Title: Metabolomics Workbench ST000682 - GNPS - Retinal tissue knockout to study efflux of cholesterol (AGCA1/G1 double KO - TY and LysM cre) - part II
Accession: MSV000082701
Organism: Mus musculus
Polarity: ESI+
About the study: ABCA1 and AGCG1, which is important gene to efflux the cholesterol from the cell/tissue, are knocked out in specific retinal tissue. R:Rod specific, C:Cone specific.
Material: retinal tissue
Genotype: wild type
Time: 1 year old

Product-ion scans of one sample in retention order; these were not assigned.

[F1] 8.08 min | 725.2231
above 25% of base peak | 668.5287,668.5922,704.6654
below 25% | 313.2755,627.5353,628.6134,642.5799,678.4930,678.5645,678.6507,704.5928

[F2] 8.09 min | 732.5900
above 25% of base peak | 668.5280,668.5953,704.6700,732.5831
below 25% | 184.0715,313.2750,341.3058,369.3313,392.2949,420.3236,591.5713,627.5386,642.5814,678.6568,704.5735,725.2501,725.4739,725.5261,725.6628

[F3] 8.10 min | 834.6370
above 25% of base peak | 367.3216,758.6073
below 25% | 184.0728,339.2916,387.2897,392.2923,420.3289,617.5880,637.5560,704.6672,732.5903,778.5775

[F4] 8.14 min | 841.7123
above 25% of base peak | 815.7045
below 25% | 184.0732,656.5705,841.7100

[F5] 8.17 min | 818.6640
above 25% of base peak | 184.0732,760.5920,818.6732
below 25% | 553.4618,619.6013

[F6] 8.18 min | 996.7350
above 25% of base peak | 837.6861,844.6815,996.7465
below 25% | 184.0736,652.5406,654.6139,778.6116,818.6722,837.5359

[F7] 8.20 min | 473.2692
above 25% of base peak | 449.3365
below 25% | 59.0623,149.0236,205.0836,279.1529,380.2281,380.2678,380.2848,380.2975,380.3492,473.2630

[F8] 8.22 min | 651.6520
above 25% of base peak | 478.3872,593.5932,622.6116,640.6125
below 25% | 59.0624,250.1773,264.2710,282.2749,300.2889,309.3275,310.3109,311.2990,318.3101,327.3362,449.3350,478.4902,559.4989,576.5795,587.5860,593.3814,593.4498,593.4873,593.5473,604.6254,605.5370,623.5983,640.5096,651.6440

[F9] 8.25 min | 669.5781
above 25% of base peak | 341.3045,363.2903,629.5530,647.5554,664.4556,664.5903
below 25% | 59.0625,189.1645,271.2408,289.2531,345.2877,440.2062,495.2639,496.2617,496.2879,549.4953,551.3280,552.3320,565.5257,600.4548,600.4983,600.5380,607.4023,608.4006

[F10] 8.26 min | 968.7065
above 25% of base peak | 669.5431,968.7125
below 25% | 289.2562,341.3049,363.2901,552.3374,600.4791,608.3875,629.5544,647.5596,664.4594,664.5877,785.6403,909.6341

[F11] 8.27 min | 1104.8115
above 25% of base peak | 1046.7581,1104.8129
below 25% | 184.0735,885.6773,1009.6714,1068.7440

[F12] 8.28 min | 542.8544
above 25% of base peak | 367.1952,535.3763
below 25% | 86.0986,124.9983,131.0844,163.0134

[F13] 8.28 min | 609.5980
above 25% of base peak | 367.1950,535.3764
below 25% | 124.9982,163.0168,259.1211,265.2707,550.3334

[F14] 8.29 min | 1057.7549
above 25% of base peak | 972.7465,1043.7303,1046.7600,1047.7642
below 25% | 184.0736,860.6657,885.6776,984.6591,1009.6708,1010.6667

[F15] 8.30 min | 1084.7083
above 25% of base peak | 1084.7162
below 25% | 885.6808,901.6492,972.7425,997.7371,1009.6655,1010.6890,1025.6425,1043.7330,1046.7593,1047.7555,1057.7328,1068.7469,1069.7378,1081.2477

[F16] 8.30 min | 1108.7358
above 25% of base peak | 1084.7184
below 25% | 758.5070,1021.7519,1025.6399,1046.7566,1049.7579,1050.7732,1068.7449

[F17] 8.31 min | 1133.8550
above 25% of base peak | 1046.7612
below 25% | 184.0733,758.5117,1025.6433,1050.7738,1084.7097,1108.7277,1133.8633

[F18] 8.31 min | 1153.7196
above 25% of base peak | 1046.7645,1153.7249
below 25% | 1050.7754,1068.7458,1071.7595,1084.7153,1109.7386,1133.6915,1133.8621

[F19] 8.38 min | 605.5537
above 25% of base peak | 264.2690,265.2714,587.5943
below 25% | 223.0528,252.2676,253.2721,271.2052,279.1154,282.2797,283.2827,292.3008,293.3035,335.1769,575.5977

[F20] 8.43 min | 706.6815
above 25% of base peak | 670.6115,680.6661,706.6822
below 25% | 59.0628,495.2670,551.3277,607.3942,630.6188,645.5540,648.6263,663.4509

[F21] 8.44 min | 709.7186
above 25% of base peak | 670.6102,680.6652,706.6799
below 25% | 88.1121,264.2685,495.2682,551.3342,607.3989,612.5977,630.6218,645.5543,648.6360,663.4566,680.4928,706.5483,706.6010

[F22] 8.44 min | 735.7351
above 25% of base peak | 670.6091,680.6650,706.6783
below 25% | 88.1120,184.0720,185.0818,264.2672,495.2661,551.3210,551.3466,604.6063,607.3942,630.6169,644.5991,645.5419,645.5870,648.6312,663.4577,680.5687,706.5223,706.5624,709.5433,709.7113,709.9854,735.7290

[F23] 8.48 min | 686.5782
above 25% of base peak | 391.2857,534.5262,630.6164,686.5861
below 25% | 149.0233,167.0346,205.0851,262.2531,264.2687,279.1605,282.2797,341.3058,385.3327,516.5165,612.6060,630.4686,651.5941,669.6009

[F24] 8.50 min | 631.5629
above 25% of base peak | 262.2512,263.2573
below 25% | 147.1130,191.1796,203.1741,250.2486,251.2477,264.2581,264.2732,265.2661,269.2344,280.2623,281.2668,283.2805,287.2386,301.1472,305.2506,361.2699,361.2862,363.2804,363.3104,368.3835,601.6187,613.5582,613.5919,613.6200

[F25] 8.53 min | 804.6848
above 25% of base peak | 760.5878,804.6846
below 25% | 184.0732,369.3370,413.2683,414.2708,760.2223,760.4667,761.2224

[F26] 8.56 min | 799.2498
above 25% of base peak | 758.2253
below 25% | 59.0632,239.0957,299.0628,355.0717,359.0315,415.0378,429.0905,503.1101,568.5701,758.5771,799.2535

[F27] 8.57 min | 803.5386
above 25% of base peak | 413.2662,758.2198,799.2509
below 25% | 299.0646,359.0343,391.2911,392.2885,415.0369,429.0921,503.1042,568.5671,743.4579,758.5716,799.5668,799.6754

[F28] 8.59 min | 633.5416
above 25% of base peak | 492.4074,633.5482
below 25% | 59.0629,149.0225,184.0730,251.0436,307.1117,307.1267,360.3599,363.1613,363.1798,367.1942,401.0329,419.2328,419.2496,475.3009,492.1880,492.2684,492.3207,492.3658,492.4786,492.5069,492.5341,598.5765,598.5983,615.5511,615.6091,615.6351

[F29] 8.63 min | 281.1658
above 25% of base peak | 149.0233,150.0257,151.0286
below 25% | 121.0273,122.0313,123.0340,205.0172,205.0857,206.0883,207.0873,207.0988,281.1648

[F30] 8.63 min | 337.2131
above 25% of base peak | 59.0633
below 25% | 149.0242,150.0255,151.0288,205.0876,207.0923

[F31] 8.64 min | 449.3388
above 25% of base peak | 59.0628
below 25% | 149.0213,150.0281,151.0290,207.0892,337.2157,449.3403

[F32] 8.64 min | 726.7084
above 25% of base peak | 439.3782,449.3450,656.5815,690.6398
below 25% | 59.0635,88.1132,183.1759,313.1630,313.2624,327.0582,337.2110,383.3198,411.3532,467.4115,467.4355,495.4440,495.4641,575.5058,591.4011,656.3885,656.4102,656.4328,656.4722,656.6489,690.4213,690.4978,690.5320

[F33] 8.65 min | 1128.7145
above 25% of base peak | 1074.7926
below 25% | 1001.7763,1070.7649,1088.7380,1128.7195

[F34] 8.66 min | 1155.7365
above 25% of base peak | 1074.7937,1128.7223,1155.7404
below 25% | 1001.7852,1011.6766,1070.7494,1088.7317

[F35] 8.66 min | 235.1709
above 25% of base peak | 57.0720,123.0447,179.1021
below 25% | 123.0515,179.1120,184.9628,207.1046,218.1057

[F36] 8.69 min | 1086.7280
above 25% of base peak | 974.7532,1000.7748,1086.7322
below 25% | 184.0743,996.7452,1027.6603,1032.8116,1074.7843,1075.8014,1076.8014

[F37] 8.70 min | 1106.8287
above 25% of base peak | 1048.7745,1096.7753
below 25% | 913.7055,1037.7025,1106.8270

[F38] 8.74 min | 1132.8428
above 25% of base peak | 1074.7941,1132.8514
below 25% | 184.0727,872.7092

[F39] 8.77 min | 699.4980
above 25% of base peak | 413.2683,699.4935
below 25% | 301.1413,429.2392,429.2921,429.3797,579.5303,601.5184

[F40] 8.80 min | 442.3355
above 25% of base peak | 366.2645
below 25% | 59.0561,88.1140,219.0600,233.1773,279.0910,366.3803,407.2427,425.3089,425.3171,425.3263

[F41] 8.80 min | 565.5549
above 25% of base peak | 366.2654,478.3877
below 25% | 149.0215,175.1452,251.0486,279.0862,279.1016,366.1899,366.2227,425.2972,442.3447,475.2795,475.3036,478.2478,478.3095,492.4006,565.5633

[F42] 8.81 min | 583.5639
above 25% of base peak | 478.3879,565.5580
below 25% | 149.0237,279.0952,307.1156,313.2767,363.1913,366.1872,366.2622,419.2397,425.3004,442.3203,475.3116,492.3010,492.3323,492.3742,492.4088,492.4456,548.5405,565.3468,565.3830,565.4091

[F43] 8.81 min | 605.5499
above 25% of base peak | 366.2629,478.3882,492.4037,565.5602,605.5429
below 25% | 215.1450,271.2095,279.1141,286.1653,307.1043,335.1755,361.1084,419.2506,425.3013,442.3277,478.2447,547.5344,565.3528,565.3889,565.5184,565.6230,566.5549,583.2980,583.3354,583.3876,583.4299,583.5471,583.5997

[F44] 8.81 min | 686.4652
above 25% of base peak | 149.0237,391.2828,478.3886,565.5565,605.3151,605.5478
below 25% | 59.0618,167.0357,205.0865,223.0527,279.1267,279.1608,313.2752,341.3093,366.2660,442.3010,475.3123,492.3255,492.4048,492.5049,548.5786,565.4990,583.3427,583.5759,605.3579,605.4012,605.4832,605.6197

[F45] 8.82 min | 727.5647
above 25% of base peak | 149.0239,279.1593,391.2848,478.3916,605.5534,727.5608
below 25% | 167.0341,197.0803,205.0886,335.1748,341.3011,366.2660,366.2822,492.3945,492.4199,565.5530,565.5751,583.5312,583.5630,605.2861,605.3196,605.4805,605.6193,686.4237,686.4556,686.5541,686.6046,686.6846

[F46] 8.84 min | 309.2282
above 25% of base peak | 130.1582
below 25% | 59.0531,59.0634,178.9545,196.0227,201.0641,226.1381,226.1890,226.9928,260.9723,261.1103,261.1308,261.1593

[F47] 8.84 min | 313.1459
above 25% of base peak | 91.0557,149.0231
below 25% | 57.0718,59.0692,121.0301,130.1594,159.0174,178.0522,183.0379,195.0468,197.1289,201.0702,205.0859,210.9217,261.1080,261.1371,281.2500,309.1381,309.2200,309.2294

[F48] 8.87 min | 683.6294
above 25% of base peak | 607.5677,647.5565
below 25% | 59.0631,265.2726,495.2633,551.3264,607.3890,612.5934,634.6328,642.6035,647.4655,652.5414,652.6002,652.6435,652.6693,663.4606,663.5330,663.6299

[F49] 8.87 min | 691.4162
above 25% of base peak | 301.1413,413.2672,607.5669,647.5569,691.4209
below 25% | 341.3035,495.2679,551.3210,607.3931,612.6002,634.6468,647.4639,652.5928,652.6613,663.4540,663.5262,683.6138,683.6498

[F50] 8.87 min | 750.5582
above 25% of base peak | 301.1408,413.2679,647.5529,750.5599
below 25% | 88.1124,495.2639,551.3243,607.3962,607.5668,634.6462,647.4719,652.6096,663.4485,663.4898,663.5259,663.5533,683.6120,683.6593,691.4234,691.5083,691.5701,691.6647

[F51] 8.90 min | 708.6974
above 25% of base peak | 632.6351,672.6285
below 25% | 59.0619,264.2696,614.6284,650.4711,650.6415,672.4258,672.5124,708.6991
